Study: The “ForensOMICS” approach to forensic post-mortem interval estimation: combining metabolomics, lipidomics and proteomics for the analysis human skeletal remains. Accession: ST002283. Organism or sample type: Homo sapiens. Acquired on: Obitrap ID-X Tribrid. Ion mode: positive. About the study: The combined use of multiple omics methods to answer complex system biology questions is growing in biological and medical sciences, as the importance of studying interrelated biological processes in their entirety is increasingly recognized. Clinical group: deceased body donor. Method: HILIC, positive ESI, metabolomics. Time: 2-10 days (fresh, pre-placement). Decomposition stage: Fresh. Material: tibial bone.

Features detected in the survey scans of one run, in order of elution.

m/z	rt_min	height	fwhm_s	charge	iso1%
499.0560	7.95	1.1e5	5	-	-
179.0400	7.95	1.1e5	6	-	-
874.0710	7.95	7.9e4	5	-	-
873.0718	7.95	7.8e4	5	-	-
501.0531	7.95	7.3e4	6	-	-
551.0601	7.95	7.1e4	5	-	-
875.0692	7.95	7.0e4	5	1	86
497.0589	7.95	6.5e4	6	-	-
550.0615	7.95	6.4e4	5	-	-
395.0469	7.95	5.9e4	6	-	-
450.0470	7.95	4.6e4	6	-	-
132.1014	7.95	4.4e4	10	-	-
389.0562	7.95	4.2e4	6	-	-
871.0759	7.95	4.0e4	5	-	-
342.0437	7.96	1.3e5	6	-	-
444.0560	7.96	1.2e5	6	1	16
553.0572	7.96	1.1e5	5	-	-
393.0502	7.96	1.1e5	6	-	-
391.0531	7.96	1.1e5	6	-	-
173.4587	7.96	7.9e4	6	-	-
872.0732	7.96	6.8e4	5	-	-
442.0589	7.96	4.4e4	6	-	-
605.0618	7.96	4.1e4	5	1	31
339.0476	7.96	4.0e4	5	-	-
157.1079	7.99	1.7e5	4	-	-
343.0052	8.00	5.3e4	4	-	-
552.6851	8.00	4.5e4	6	-	-
173.4615	8.01	1.1e5	2	-	-
660.4834	8.02	1.3e5	4	-	-
328.2321	8.02	1.1e5	3	-	-
777.5426	8.02	8.5e4	4	2	70
712.5072	8.02	8.1e4	3	-	-
948.7171	8.02	7.7e4	5	-	-
904.6906	8.02	7.3e4	5	1	54
416.2851	8.02	6.7e4	3	-	-
460.3112	8.02	6.3e4	3	-	-
857.5971	8.02	6.3e4	5	-	-
583.3230	8.02	6.2e4	4	-	-
601.3340	8.02	4.9e4	2	-	-
229.1540	8.02	4.9e4	6	-	-
437.2354	8.02	4.7e4	3	-	-
684.5603	8.02	4.2e4	3	1	38
372.2591	8.03	8.9e4	3	-	-
770.5483	8.03	7.6e4	4	-	-
652.4101	8.03	6.8e4	6	1	43
992.7436	8.03	6.4e4	4	-	-
696.4361	8.03	6.2e4	6	-	-
753.4697	8.03	6.1e4	3	-	-
835.5845	8.03	6.1e4	4	2	103
572.4311	8.03	5.5e4	5	-	-
284.2059	8.03	5.5e4	4	-	-
708.5102	8.03	5.2e4	3	-	-
304.2990	8.03	5.2e4	6	-	-
687.9325	8.03	4.8e4	6	-	-
477.3090	8.03	4.8e4	6	-	-
740.4623	8.03	4.7e4	5	-	-
668.4809	8.03	4.6e4	5	-	-
731.9586	8.03	4.4e4	4	-	-
602.4410	8.03	4.0e4	5	-	-
861.6680	8.03	4.0e4	4	-	-
728.5864	8.03	4.0e4	5	-	-
240.1798	8.03	3.9e4	4	-	-
123.0548	8.04	1.8e5	2	-	-
792.0597	8.04	1.0e5	6	2	50
303.8829	8.04	5.7e4	5	-	-
186.9804	8.04	5.3e4	5	-	-
140.0814	8.05	1.9e5	4	-	-
557.4118	8.05	1.6e5	5	-	-
184.9850	8.05	1.3e5	6	-	-
813.5711	8.05	1.1e5	5	2	76
494.8108	8.05	8.5e4	5	-	-
129.1018	8.05	7.7e4	4	-	-
709.9453	8.05	6.5e4	5	-	-
143.9585	8.05	5.9e4	6	-	-
508.6589	8.05	5.9e4	6	-	-
799.5555	8.05	5.8e4	5	1	40
775.9847	8.05	5.3e4	5	-	-
570.2874	8.05	4.9e4	4	-	-
858.0983	8.05	4.9e4	5	-	-
607.0936	8.05	4.8e4	6	-	-
563.7363	8.05	4.6e4	6	-	-
306.8912	8.05	4.4e4	5	-	-
721.5057	8.05	4.2e4	3	-	-
841.5211	8.05	4.1e4	5	-	-
196.1187	8.06	3.9e4	5	-	-
297.1316	8.07	7.9e4	2	-	-
141.9581	8.08	1.1e5	9	-	-
264.8437	8.08	7.1e4	2	-	-
182.9846	8.08	6.2e4	17	-	-
114.8925	8.08	5.0e4	3	-	-
112.8953	8.09	1.5e5	5	-	-
309.1315	8.09	5.1e4	3	-	-
516.7273	8.09	4.8e4	2	-	-
226.0234	8.09	4.6e4	5	-	-
266.8412	8.09	4.5e4	2	-	-
280.8176	8.10	1.0e5	9	-	-
282.8151	8.10	7.9e4	7	-	-
409.9201	8.12	1.2e5	5	-	-
208.0131	8.12	6.4e4	4	-	-
358.8340	8.12	6.2e4	9	-	-
680.4085	8.12	5.9e4	10	2	93
254.1603	8.13	2.7e5	4	1	11
124.9222	8.13	1.1e5	5	-	-
610.7168	8.13	9.8e4	7	-	-
534.6989	8.13	8.2e4	6	-	-
780.6372	8.13	6.8e4	6	-	-
146.1049	8.13	6.8e4	4	-	-
422.1430	8.13	5.8e4	5	-	-
661.8030	8.13	5.2e4	5	-	-
577.8415	8.13	4.7e4	5	-	-
780.0096	8.13	4.4e4	12	-	-
794.6129	8.14	2.0e5	5	1	17
208.8834	8.14	1.9e5	5	-	-
526.7558	8.14	1.8e5	7	-	-
712.6500	8.14	1.5e5	5	-	-
532.7011	8.14	1.0e5	6	-	-
778.6391	8.14	8.6e4	6	-	-
546.7266	8.14	8.3e4	5	-	-
374.8082	8.14	8.0e4	5	-	-
636.3827	8.14	7.9e4	7	2	52
277.1040	8.14	7.0e4	9	-	-
862.5994	8.14	6.4e4	6	-	-
702.4217	8.14	6.2e4	9	-	-
724.4347	8.14	6.1e4	9	2	86
798.6092	8.14	5.5e4	4	-	-
882.5700	8.14	5.2e4	4	-	-
592.3567	8.14	5.1e4	7	-	-
183.0524	8.14	4.7e4	6	-	-
700.6233	8.14	4.7e4	5	-	-
688.4059	8.14	4.4e4	9	-	-
462.7656	8.14	4.3e4	5	-	-
812.4871	8.14	4.2e4	9	2	81
612.7153	8.14	4.2e4	7	-	-
732.4325	8.14	4.1e4	9	2	81
626.6906	8.15	2.4e5	4	1	9
710.6518	8.15	2.2e5	5	-	-
878.5735	8.15	1.6e5	4	1	27
962.5345	8.15	1.0e5	4	1	41
864.5980	8.15	6.4e4	4	-	-
212.0790	8.15	4.7e4	4	-	-
714.6487	8.15	4.3e4	4	-	-
448.7403	8.15	4.2e4	6	-	-
630.6873	8.15	4.1e4	4	-	-
948.5597	8.15	4.1e4	6	-	-
313.8515	8.16	1.1e5	10	-	-
442.7952	8.16	1.0e5	8	-	-
694.6779	8.16	9.3e4	7	-	-
528.7541	8.16	8.3e4	7	-	-
946.5607	8.16	6.9e4	5	-	-
397.8132	8.16	6.9e4	9	-	-
354.8158	8.16	5.6e4	8	-	-
444.7934	8.16	5.1e4	7	-	-
696.6762	8.16	5.0e4	7	-	-
481.7740	8.16	4.9e4	7	-	-
268.1049	8.16	4.7e4	5	-	-
790.4736	8.16	4.7e4	10	1	78
692.4586	8.16	4.5e4	9	-	-
356.8121	8.16	3.9e4	7	-	-
281.0081	8.17	5.5e4	5	-	-
614.3698	8.17	4.8e4	9	-	-
280.1050	8.19	2.5e5	4	1	13
274.8725	8.19	2.3e5	9	-	-
188.0700	8.19	2.0e5	6	1	11
190.9114	8.19	7.5e4	10	-	-
233.0779	8.19	7.5e4	9	-	-
702.9235	8.19	6.7e4	10	-	-
510.7821	8.19	6.4e4	3	-	-
673.3384	8.19	5.8e4	9	-	-
666.3927	8.19	4.7e4	9	-	-
633.9154	8.19	4.6e4	8	-	-
594.7430	8.19	4.3e4	3	-	-
658.3957	8.20	5.7e4	10	2	81
276.8705	8.20	5.2e4	10	-	-
802.0226	8.20	4.6e4	6	2	62
581.8921	8.20	4.6e4	10	-	-
118.0858	8.21	2.9e5	5	-	-
703.5059	8.21	2.5e5	26	1	30
497.2349	8.21	2.0e5	4	1	20
409.1829	8.21	1.9e5	9	1	19
365.1569	8.21	1.8e5	9	1	17
453.2089	8.21	1.7e5	11	1	25
645.4641	8.21	1.4e5	38	2	71
321.1302	8.21	1.3e5	7	-	-
541.2606	8.21	1.3e5	10	1	22
205.0965	8.21	1.3e5	6	-	-
647.9310	8.21	9.6e4	7	2	56
585.2869	8.21	8.1e4	11	1	38
713.9703	8.21	7.9e4	7	2	65
297.1315	8.21	7.6e4	3	-	-
691.9571	8.21	7.3e4	3	1	55
364.1974	8.21	7.0e4	3	-	-
629.3125	8.21	7.0e4	9	-	-
717.3646	8.21	6.6e4	3	-	-
746.4481	8.21	6.2e4	10	-	-
669.9444	8.21	5.8e4	9	2	97
577.7426	8.21	5.6e4	8	-	-
768.4606	8.21	5.6e4	9	2	89
834.4999	8.21	5.6e4	3	-	-
603.9051	8.21	5.3e4	9	2	78
559.8788	8.21	5.0e4	4	-	-
552.3507	8.21	4.8e4	3	-	-
448.1586	8.21	4.6e4	3	-	-
599.3785	8.21	4.4e4	20	2	56
270.8543	8.21	4.3e4	11	-	-
611.9019	8.21	4.3e4	9	-	-
356.2284	8.21	4.3e4	3	-	-
677.9414	8.21	4.2e4	7	2	56
699.9546	8.21	4.0e4	10	-	-
170.1246	8.21	4.0e4	10	-	-
126.0545	8.22	2.4e5	10	-	-
615.4534	8.22	2.1e5	44	-	-
725.5189	8.22	2.0e5	43	2	70
681.9945	8.22	1.6e5	13	-	-
571.4274	8.22	1.5e5	43	-	-
769.5449	8.22	1.4e5	30	-	-
623.4511	8.22	1.3e5	12	-	-
593.9423	8.22	1.1e5	39	2	47
527.4015	8.22	1.1e5	44	-	-
733.5167	8.22	1.0e5	12	-	-
549.9163	8.22	9.6e4	7	2	54
792.0595	8.22	8.8e4	43	-	-
711.5033	8.22	8.8e4	38	2	87
625.9182	8.22	8.4e4	7	2	49
601.9398	8.22	8.1e4	16	2	51
535.3989	8.22	7.9e4	31	-	-
557.4117	8.22	7.3e4	43	2	78
756.0308	8.22	6.8e4	43	2	51
735.9836	8.22	6.3e4	12	2	74
563.0674	8.22	5.8e4	5	-	-
538.0097	8.22	5.6e4	8	-	-
513.3859	8.22	5.6e4	36	-	-
757.9965	8.22	5.4e4	10	2	90
493.6495	8.22	5.4e4	2	-	-
368.1691	8.22	5.3e4	3	-	-
904.6908	8.22	5.3e4	11	1	62
494.8104	8.22	5.1e4	9	-	-
173.4591	8.22	5.0e4	4	-	-
258.8985	8.22	5.0e4	4	-	-
596.3763	8.22	5.0e4	3	3	87
511.3258	8.22	4.5e4	3	-	-
548.3917	8.22	4.5e4	13	-	-
519.1952	8.22	4.2e4	7	-	-
655.9288	8.22	4.1e4	9	-	-
172.1439	8.22	4.0e4	3	-	-
184.9850	8.24	1.5e5	10	-	-
139.9874	8.24	1.3e5	8	-	-
303.8829	8.24	7.1e4	4	-	-
140.9953	8.24	6.1e4	10	-	-
143.9585	8.24	5.2e4	8	-	-
161.9691	8.24	4.5e4	11	-	-
141.9829	8.24	4.5e4	9	-	-
186.1119	8.25	1.2e5	5	-	-
230.1604	8.25	7.5e4	4	-	-
414.1981	8.25	5.1e4	5	-	-
410.2031	8.26	8.6e4	6	-	-
687.4304	8.26	4.6e4	43	-	-
481.2398	8.27	1.2e5	6	1	20
203.1384	8.27	9.4e4	5	-	-
681.4924	8.28	2.3e5	44	1	29
659.9815	8.28	1.5e5	44	-	-
520.3315	8.28	1.5e5	43	-	-
667.4773	8.28	1.1e5	38	-	-
313.1975	8.28	1.0e5	5	-	-
689.9919	8.28	7.2e4	43	-	-
616.4572	8.28	7.1e4	12	-	-
799.5554	8.28	6.3e4	5	-	-
212.1388	8.28	5.6e4	9	-	-
860.6645	8.28	5.2e4	44	-	-
242.9247	8.28	4.0e4	5	-	-
126.0546	8.29	2.0e5	8	-	-
615.9552	8.31	1.4e5	44	-	-
169.0966	8.31	5.2e4	5	-	-
992.7428	8.31	4.3e4	44	-	-
131.1175	8.32	2.1e5	4	1	7
286.1754	8.32	2.0e5	5	1	15
114.0910	8.32	1.3e5	5	-	-
301.1974	8.32	5.6e4	6	-	-
329.1447	8.33	5.9e4	6	-	-
141.0767	8.33	5.1e4	5	-	-
216.1337	8.34	1.1e5	5	-	-
242.1605	8.34	8.2e4	5	-	-
106.0859	8.36	5.0e4	5	-	-
254.1603	8.37	6.6e4	4	-	-
345.2128	8.37	4.9e4	3	-	-
368.2290	8.37	4.7e4	3	-	-
342.2127	8.37	4.6e4	6	-	-
406.2193	8.37	4.2e4	3	-	-
301.1862	8.39	4.3e4	4	-	-
216.1448	8.41	8.2e4	9	-	-
117.1382	8.42	1.0e5	21	-	-
227.0855	8.42	5.1e4	5	-	-
441.2084	8.43	2.4e5	4	1	20
463.1906	8.43	9.9e4	4	1	24
726.5221	8.43	7.0e4	26	-	-
271.1756	8.44	1.3e5	4	-	-
125.9858	8.44	6.4e4	16	-	-
293.1576	8.44	4.1e4	5	-	-
731.4571	8.44	4.0e4	26	-	-
226.1543	8.45	8.5e4	3	-	-
400.1821	8.45	5.9e4	5	-	-
140.0677	8.45	5.2e4	4	-	-
709.9454	8.45	4.4e4	18	-	-
145.0967	8.46	2.8e5	44	1	11
173.4599	8.46	1.2e5	3	-	-
660.4831	8.46	8.5e4	19	-	-
176.1387	8.46	8.3e4	3	-	-
186.9803	8.46	7.2e4	3	-	-
567.3606	8.46	5.6e4	5	-	-
372.2352	8.46	5.3e4	5	-	-
130.0858	8.46	4.3e4	5	-	-
354.2130	8.48	7.6e4	5	-	-
748.0334	8.49	1.2e5	43	2	52
689.4902	8.49	1.2e5	27	1	26
770.0465	8.49	9.6e4	44	-	-
791.5578	8.49	8.4e4	30	-	-
200.1135	8.49	5.7e4	3	-	-
564.3574	8.49	8.9e4	44	1	32
623.9527	8.49	6.8e4	31	-	-
337.1861	8.49	5.5e4	8	-	-
665.4179	8.49	5.2e4	14	-	-
696.4359	8.49	5.2e4	28	-	-
753.4695	8.49	4.5e4	38	-	-
836.0854	8.49	4.5e4	20	-	-
200.1388	8.50	2.0e5	5	-	-
144.9817	8.50	1.7e5	36	-	-
505.3887	8.50	7.4e4	44	-	-
426.1978	8.50	5.6e4	10	-	-
534.0513	8.50	5.4e4	2	-	-
522.9998	8.50	4.8e4	36	-	-
646.4674	8.50	4.5e4	8	-	-
370.1720	8.51	4.9e4	5	-	-
512.2453	8.51	4.2e4	5	-	-
244.1649	8.54	6.4e4	5	-	-
413.2501	8.54	5.8e4	5	-	-
306.8920	8.55	9.7e4	7	-	-
303.8827	8.55	6.7e4	2	-	-
731.9587	8.55	4.6e4	8	-	-
344.2274	8.58	1.4e5	43	-	-
283.1744	8.58	1.1e5	44	-	-
538.2608	8.58	9.7e4	5	1	31
345.1438	8.58	8.7e4	3	-	-
609.2976	8.58	8.6e4	5	1	33
813.5709	8.58	8.2e4	39	-	-
638.4699	8.58	7.9e4	22	-	-
527.9031	8.58	7.6e4	37	-	-
327.2005	8.58	6.7e4	43	-	-
572.4305	8.58	5.4e4	14	-	-
433.2830	8.58	4.9e4	44	-	-
668.4806	8.58	4.7e4	3	-	-
797.4957	8.58	4.5e4	14	-	-
415.2543	8.58	4.4e4	3	-	-
592.7524	8.58	4.1e4	15	-	-
504.3370	8.58	4.0e4	13	-	-
313.1973	8.60	5.2e4	4	-	-
583.2826	8.60	5.1e4	4	-	-
130.0857	8.61	4.2e4	3	-	-
313.1862	8.62	8.6e4	5	-	-
173.4591	8.63	1.3e5	4	-	-
342.2128	8.63	8.9e4	8	-	-
537.2652	8.65	5.2e4	6	-	-
659.4798	8.67	2.0e5	44	-	-
747.5321	8.67	1.7e5	38	-	-
427.8134	8.67	1.4e5	5	-	-
189.1228	8.67	1.2e5	7	-	-
303.8828	8.67	8.9e4	2	-	-
652.4099	8.67	7.2e4	44	-	-
143.9585	8.67	7.1e4	2	-	-
161.9691	8.67	5.4e4	2	-	-
792.5599	8.67	4.8e4	4	-	-
271.1757	8.67	4.3e4	5	-	-
637.9684	8.68	1.5e5	43	-	-
245.1601	8.68	7.7e4	7	-	-
667.9790	8.68	6.8e4	44	1	25
734.0181	8.68	6.2e4	43	-	-
770.5480	8.68	5.1e4	23	-	-
477.3089	8.68	4.5e4	9	-	-
277.1269	8.68	4.2e4	5	-	-
858.0982	8.68	4.2e4	24	2	62
126.0545	8.69	2.4e5	9	1	10
173.4605	8.69	1.3e5	2	-	-
100.0753	8.69	5.5e4	4	-	-
157.0967	8.69	5.3e4	5	-	-
385.1715	8.70	1.3e5	5	1	19
117.1018	8.70	9.4e4	5	-	-
115.0862	8.71	1.6e5	5	-	-
241.1539	8.71	1.4e5	5	-	-
159.1124	8.71	5.8e4	5	-	-
284.1232	8.71	4.7e4	5	-	-
372.2589	8.72	5.9e4	30	-	-
288.1182	8.72	5.6e4	3	-	-
388.2539	8.73	1.7e5	44	-	-
432.2796	8.73	1.6e5	43	-	-
476.3056	8.73	1.5e5	43	-	-
125.9858	8.73	9.1e4	27	-	-
383.2286	8.73	7.5e4	6	-	-
113.1069	8.73	7.3e4	9	-	-
328.2320	8.73	7.3e4	30	-	-
284.2059	8.73	7.2e4	30	-	-
328.1967	8.73	7.0e4	5	-	-
538.2608	8.73	6.4e4	5	1	26
